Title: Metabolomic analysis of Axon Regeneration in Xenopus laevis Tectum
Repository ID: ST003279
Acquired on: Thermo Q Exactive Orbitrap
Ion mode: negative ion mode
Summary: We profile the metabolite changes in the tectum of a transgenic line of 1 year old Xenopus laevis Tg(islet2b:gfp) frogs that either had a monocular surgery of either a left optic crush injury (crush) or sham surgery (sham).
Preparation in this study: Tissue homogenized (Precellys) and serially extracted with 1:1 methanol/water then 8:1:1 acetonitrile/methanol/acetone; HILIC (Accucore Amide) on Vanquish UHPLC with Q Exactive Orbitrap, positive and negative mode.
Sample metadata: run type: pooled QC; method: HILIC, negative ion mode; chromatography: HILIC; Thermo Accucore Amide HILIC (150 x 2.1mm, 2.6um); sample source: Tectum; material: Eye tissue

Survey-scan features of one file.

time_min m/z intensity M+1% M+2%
3.63 243.7553 7.1e3 - -
3.63 195.8152 6.6e3 - -
3.63 224.8267 6.4e3 - -
3.63 222.8296 5.4e3 - -
3.63 220.8141 5.3e3 - -
3.63 138.0046 3.5e3 - -
3.63 180.8118 3.2e3 - -
3.63 302.0286 2.4e3 - -
3.63 197.8156 1.8e3 - -
3.63 118.9914 1.4e3 - -
3.68 135.9700 2.1e4 - -
3.68 155.9697 8.8e3 - -
3.68 94.9796 7.4e3 - -
3.68 287.1516 4.4e3 - -
3.68 89.0232 4.0e3 - -
3.68 236.0806 4.0e3 - -
3.68 268.0764 3.9e3 - -
3.68 157.9668 2.8e3 - -
3.68 172.0991 2.7e3 - -
3.68 145.0497 2.6e3 - -
3.68 258.0561 1.7e3 - -
3.68 216.8767 1.6e3 - -
3.68 436.0718 1.6e3 - -
3.68 80.9156 1.6e3 - -
3.68 789.4048 1.3e3 - -
3.72 524.2788 1.3e4 44 -
3.72 172.1472 6.1e3 - -
3.72 500.2789 6.1e3 30 -
3.72 265.1482 3.9e3 - -
3.72 172.0466 2.3e3 - -
3.72 187.1002 1.8e3 - -
3.72 112.9728 1.7e3 - -
3.72 84.0078 1.7e3 - -
3.72 112.9959 1.7e3 - -
3.72 103.0137 1.5e3 - -
3.76 172.1010 3.1e3 - -
3.76 588.3313 1.7e3 - -
3.79 102.9556 9.1e3 - -
3.79 90.9936 5.5e3 - -
3.79 160.8378 3.9e3 - -
3.79 498.2633 3.3e3 - -
3.79 98.9056 2.8e3 - -
3.79 612.3313 2.6e3 - -
3.79 87.0075 2.2e3 - -
3.79 90.9915 1.6e3 - -
3.83 162.8407 9.2e3 - -
3.83 91.8756 2.1e3 - -
3.83 182.8099 1.6e3 - -
3.86 172.0904 2.4e4 10 -
3.86 345.1837 2.2e4 - -
3.86 260.1407 2.1e4 16 -
3.86 178.8149 1.7e4 - -
3.86 157.8703 1.6e4 - -
3.86 305.9635 1.6e4 - -
3.86 139.0010 1.6e4 - -
3.86 172.0922 1.5e4 16 -
3.86 307.9610 1.4e4 - -
3.86 298.0967 1.4e4 - -
3.86 176.8167 1.3e4 - -
3.86 270.0654 1.0e4 - -
3.86 182.8962 1.0e4 - -
3.86 293.0895 9.9e3 - -
3.86 277.1308 9.2e3 17 -
3.86 182.0220 8.8e3 - -
3.86 321.1030 8.6e3 14 -
3.86 284.0811 8.3e3 - -
3.86 219.0906 8.1e3 - -
3.86 264.1357 7.2e3 - -
3.86 88.0028 7.2e3 - -
3.86 142.8957 6.9e3 - -
3.86 263.1152 6.8e3 - -
3.86 92.0066 6.4e3 - -
3.86 172.0273 6.0e3 - -
3.86 188.9327 5.9e3 - -
3.86 257.0467 5.5e3 - -
3.86 172.0944 5.5e3 - -
3.86 135.0749 5.3e3 - -
3.86 540.3313 5.0e3 39 -
3.86 164.8991 4.5e3 - -
3.86 174.8642 4.5e3 - -
3.86 118.9297 4.4e3 - -
3.86 300.0315 4.4e3 - -
3.86 230.0072 3.9e3 - -
3.86 267.0739 3.8e3 - -
3.86 556.3181 3.8e3 - -
3.86 288.0882 3.7e3 - -
3.86 180.8130 3.7e3 - -
3.86 75.0075 3.5e3 - -
3.86 302.0916 3.4e3 - -
3.86 149.0098 3.3e3 - -
3.86 179.8412 3.1e3 - -
3.86 308.1716 3.0e3 - -
3.86 226.8010 2.9e3 - -
3.86 144.8928 2.9e3 - -
3.86 144.8940 2.8e3 - -
3.86 194.9148 2.4e3 - -
3.86 303.0505 2.3e3 - -
3.86 157.0593 2.3e3 - -
3.86 178.9036 2.3e3 - -
3.86 208.7862 2.2e3 - -
3.86 405.2049 2.2e3 - -
3.86 144.0558 2.2e3 - -
3.86 172.9405 2.1e3 - -
3.86 160.0067 2.1e3 - -
3.86 878.4985 2.0e3 - -
3.86 165.9987 2.0e3 - -
3.86 133.0397 2.0e3 - -
3.86 183.9197 1.9e3 - -
3.86 90.0086 1.9e3 - -
3.86 194.9239 1.8e3 - -
3.86 595.3260 1.7e3 - -
3.86 210.8837 1.7e3 - -
3.86 170.0713 1.6e3 - -
3.86 127.0003 1.6e3 - -
3.86 201.1160 1.6e3 - -
3.86 498.2804 1.2e3 - -
3.90 157.8716 2.3e4 - -
3.90 232.1091 2.1e4 14 -
3.90 246.1249 2.1e4 - -
3.90 126.9349 1.4e4 - -
3.90 228.9939 1.3e4 - -
3.90 159.8687 1.1e4 - -
3.90 182.9880 8.0e3 - -
3.90 128.9320 7.8e3 - -
3.90 105.9593 7.1e3 - -
3.90 114.0163 7.0e3 - -
3.90 90.9934 5.9e3 - -
3.90 293.1763 5.9e3 - -
3.90 566.3469 5.7e3 35 -
3.90 90.9792 4.7e3 - -
3.90 215.7995 3.8e3 - -
3.90 192.0509 3.7e3 - -
3.90 119.9928 3.1e3 - -
3.90 204.7912 2.8e3 - -
3.90 208.8264 2.8e3 - -
3.90 177.8649 2.7e3 - -
3.90 300.0935 2.5e3 - -
3.90 419.2207 2.4e3 - -
3.90 268.1822 2.4e3 - -
3.90 82.9541 2.3e3 - -
3.90 138.9059 2.0e3 - -
3.90 210.8236 1.7e3 - -
3.90 227.1300 1.7e3 - -
3.90 132.8628 1.5e3 - -
3.90 209.0412 1.3e3 - -
3.90 91.0186 1.0e3 - -
3.94 538.3156 4.9e3 - -
3.94 218.0987 3.1e3 - -
3.94 288.0882 2.8e3 - -
3.94 325.1077 2.3e3 - -
3.94 84.9571 2.1e3 - -
3.94 206.7889 1.9e3 - -
3.94 260.1043 1.6e3 - -
3.98 172.8672 2.4e4 - -
3.98 125.8981 1.9e4 - -
3.98 146.9378 1.6e4 - -
3.98 191.8546 1.1e4 - -
3.98 185.8652 9.0e3 - -
3.98 204.9437 8.9e3 - -
3.98 127.8963 8.8e3 - -
3.98 213.8026 8.6e3 - -
3.98 158.9779 8.4e3 - -
3.98 227.7939 8.1e3 - -
3.98 172.0635 6.5e3 - -
3.98 211.8055 6.1e3 - -
3.98 145.9409 5.7e3 - -
3.98 238.8582 4.9e3 - -
3.98 159.8780 4.9e3 - -
3.98 192.9285 4.1e3 - -
3.98 273.8275 3.9e3 - -
3.98 240.8553 3.7e3 - -
3.98 258.9161 3.6e3 - -
3.98 248.8872 3.3e3 - -
3.98 172.0742 3.2e3 - -
3.98 203.9468 3.1e3 - -
3.98 275.8244 3.0e3 - -
3.98 141.8671 2.9e3 - -
3.98 161.8750 2.4e3 - -
3.98 172.0697 2.2e3 - -
3.98 140.9852 2.2e3 - -
3.98 172.1041 1.8e3 - -
3.98 172.0560 1.7e3 - -
4.02 235.9261 9.4e3 - -
4.02 162.8343 5.8e3 - -
4.02 309.9587 4.9e3 - -
4.02 87.7086 2.6e3 - -
4.02 332.1232 2.3e3 - -
4.02 113.0168 2.1e3 - -
4.02 159.0066 2.0e3 - -
4.02 308.9644 1.6e3 - -
4.05 197.8017 2.2e4 - -
4.05 231.0709 4.2e3 - -
4.05 309.1016 4.1e3 - -
4.05 179.8619 2.5e3 - -
4.05 87.7127 2.0e3 - -
4.05 87.7105 1.9e3 - -
4.05 167.8360 1.9e3 - -
4.05 169.8328 1.7e3 - -
4.05 87.7118 1.6e3 - -
4.05 486.0685 1.4e3 - -
4.05 121.0396 1.3e3 - -
4.08 195.8051 2.0e4 - -
4.08 194.9882 1.7e4 - -
4.08 209.0614 1.4e4 - -
4.08 199.7995 1.3e4 - -
4.08 179.8412 1.2e4 - -
4.08 423.2076 7.3e3 27 37
4.08 594.3228 5.9e3 - -
4.08 409.1918 4.6e3 - -
4.08 195.7364 3.8e3 - -
4.08 395.1760 3.6e3 - -
4.08 208.0587 3.2e3 - -
4.08 530.3023 1.8e3 - -
4.08 419.0847 1.3e3 - -
4.15 197.8330 2.6e3 - -
4.18 195.8028 8.7e3 - -
4.18 129.9934 7.7e3 - -
4.18 137.0082 7.7e3 - -
4.18 441.6818 5.6e3 - -
4.18 197.8363 5.4e3 - -
4.18 162.8344 5.2e3 - -
4.18 197.8345 5.0e3 - -
4.18 195.8012 4.7e3 - -
4.18 195.8367 4.1e3 - -
4.18 127.8690 3.7e3 - -
4.18 199.7759 3.4e3 - -
4.18 199.8315 2.8e3 - -
4.18 173.8674 2.1e3 - -
4.18 195.8299 1.8e3 - -
4.18 125.8831 1.8e3 - -
4.22 161.8491 2.0e4 - -
4.22 203.8440 2.0e4 - -
4.22 163.8462 1.9e4 - -
4.22 92.9268 1.2e4 - -
4.22 181.8366 1.2e4 - -
4.22 179.9022 1.2e4 - -
4.22 157.8623 1.1e4 - -
4.22 171.8703 9.4e3 - -
4.22 156.0559 8.5e3 - -
4.22 215.8682 8.3e3 - -
4.22 206.8399 8.3e3 - -
4.22 208.8368 8.0e3 - -
4.22 126.8800 7.6e3 - -
4.22 199.7975 7.5e3 - -
4.22 164.9266 7.0e3 - -
4.22 131.9905 6.3e3 - -
4.22 258.8192 6.1e3 - -
4.22 108.9008 6.1e3 - -
4.22 253.8270 6.0e3 - -
4.22 136.9088 5.6e3 - -
4.22 165.8433 5.5e3 - -
4.22 217.8653 5.1e3 - -
4.22 256.8220 5.1e3 - -
4.22 125.8719 5.0e3 - -
4.22 199.7961 4.7e3 - -
4.22 110.8979 4.5e3 - -
4.22 116.0028 4.4e3 - -
4.22 70.9448 4.1e3 - -
4.22 211.0583 4.1e3 - -
4.22 261.8134 4.0e3 - -
4.22 199.8797 3.8e3 - -
4.22 183.8340 3.7e3 - -
4.22 117.9999 3.7e3 - -
4.22 128.8770 3.7e3 - -
4.22 131.0353 3.7e3 - -
4.22 225.8464 3.5e3 - -
4.22 184.8859 3.3e3 - -
4.22 443.6787 3.2e3 - -
4.22 72.9418 3.2e3 - -
4.22 411.6533 3.1e3 - -
4.22 413.6503 3.1e3 - -
4.22 299.8664 3.0e3 - -
4.22 96.9589 2.9e3 - -
4.22 225.8971 2.9e3 - -
4.22 107.9846 2.9e3 - -
4.22 297.8693 2.8e3 - -
4.22 879.1772 2.7e3 - -
4.22 154.8977 2.7e3 - -
4.22 129.9748 2.4e3 - -
4.22 138.9200 2.4e3 - -
4.22 437.6877 2.3e3 - -
4.22 220.8559 2.2e3 - -
4.22 898.3394 2.1e3 - -
4.22 140.9118 2.0e3 - -
4.22 144.0343 2.0e3 - -
4.22 128.9982 2.0e3 - -
4.22 122.8931 2.0e3 - -
4.22 253.1121 1.7e3 - -
4.22 156.8947 1.5e3 - -
4.22 438.2436 1.5e3 - -
4.22 82.9779 1.1e3 - -
4.26 208.0591 5.3e3 - -
4.26 195.7841 3.3e3 - -
4.26 197.8278 2.6e3 - -
4.26 177.0455 2.6e3 - -
4.26 119.9459 2.6e3 - -
4.26 197.7848 2.2e3 - -
4.26 197.8306 2.2e3 - -
4.26 195.7881 2.0e3 - -
4.26 199.8335 1.9e3 - -
4.26 197.8427 1.6e3 - -
4.26 87.7129 1.5e3 - -
4.29 105.0182 1.5e4 - -
4.29 197.7323 5.6e3 - -
4.29 197.7771 4.6e3 - -
4.29 208.0705 3.4e3 - -
4.29 94.9893 2.6e3 - -
4.29 199.7737 2.1e3 - -
4.29 135.9120 1.9e3 - -
4.29 87.7156 1.6e3 - -
4.29 254.1067 1.3e3 - -
4.29 288.0882 1.0e3 - -
4.33 168.8748 2.4e3 - -
4.36 199.8121 4.4e3 - -
4.36 87.7143 1.7e3 - -
4.36 273.8275 1.6e3 - -
4.36 382.1576 1.2e3 - -
4.40 194.1030 2.1e4 - -
4.40 197.8149 9.4e3 - -
4.40 195.8178 7.8e3 - -
4.40 178.0393 6.0e3 - -
4.40 201.7965 4.5e3 - -
4.40 197.8386 4.0e3 - -
4.40 195.7808 3.9e3 - -
4.40 195.8405 3.5e3 - -
4.40 90.9795 1.9e3 - -
4.40 210.0562 1.8e3 - -
4.40 252.0620 1.3e3 - -
4.40 199.3758 1.1e3 - -
4.42 197.7332 8.5e3 - -
4.42 568.2687 7.3e3 33 -
4.42 195.7374 6.3e3 - -
4.42 208.0593 5.2e3 - -
4.42 197.7975 4.8e3 - -
4.42 197.8831 4.4e3 - -
4.42 197.7881 4.0e3 - -
4.42 199.7291 3.6e3 - -
4.42 195.7933 3.5e3 - -
4.42 195.8852 3.5e3 - -
4.42 197.8573 3.1e3 - -
4.42 195.8597 2.8e3 - -
4.42 195.7977 2.6e3 - -
4.42 238.9316 2.6e3 - -
4.42 199.8218 1.9e3 - -
4.42 419.0847 1.4e3 - -
4.42 210.8370 1.2e3 - -
4.42 91.0072 1.1e3 - -
4.46 178.9767 2.2e4 - -
4.46 148.9517 4.0e3 - -
4.46 329.1529 2.6e3 - -
4.46 204.7989 1.7e3 - -
4.46 218.9635 1.5e3 - -
4.46 130.9916 1.3e3 - -
4.49 138.8592 1.7e4 - -
4.49 197.8200 3.7e3 - -
4.49 197.8216 2.4e3 - -
4.49 362.9702 1.5e3 - -
4.49 486.0687 1.4e3 - -
4.49 144.0559 9.3e2 - -
4.53 201.0645 1.4e3 - -
4.53 91.0114 1.3e3 - -
4.53 87.7168 1.1e3 - -
4.53 222.8112 9.9e2 - -
4.56 190.9280 2.0e4 - -
4.56 180.9725 1.6e4 - -
4.56 169.8733 1.4e4 - -
4.56 102.9556 1.3e4 - -
4.56 174.9554 1.2e4 - -
4.56 248.9606 9.6e3 - -
4.56 107.9927 7.0e3 - -
4.56 217.8598 6.9e3 - -
4.56 197.8232 5.6e3 - -
4.56 265.8511 5.6e3 - -
4.56 208.9341 5.5e3 - -
4.56 181.8385 5.5e3 - -
4.56 104.9527 5.4e3 - -
4.56 162.8416 5.0e3 - -
4.56 316.9482 4.8e3 - -
4.56 160.8370 4.5e3 - -
4.56 195.8269 4.4e3 - -
4.56 181.8993 4.2e3 - -
4.56 201.7965 4.1e3 - -
4.56 110.8979 4.1e3 - -
4.56 267.8483 4.1e3 - -
4.56 197.7924 3.9e3 - -
4.56 195.8381 3.8e3 - -
4.56 195.7955 3.6e3 - -
4.56 197.8249 3.2e3 - -
4.56 197.7953 3.0e3 - -
4.56 137.0082 2.9e3 - -
4.56 210.9313 2.7e3 - -
4.56 221.8422 2.5e3 - -
4.56 87.7159 2.4e3 - -
4.56 237.8613 2.3e3 - -
4.56 789.4407 2.2e3 - -
4.56 222.8529 2.1e3 - -
4.56 144.8938 2.0e3 - -
4.56 128.9981 1.9e3 - -
4.56 195.8340 1.8e3 - -
4.56 142.9089 1.8e3 - -
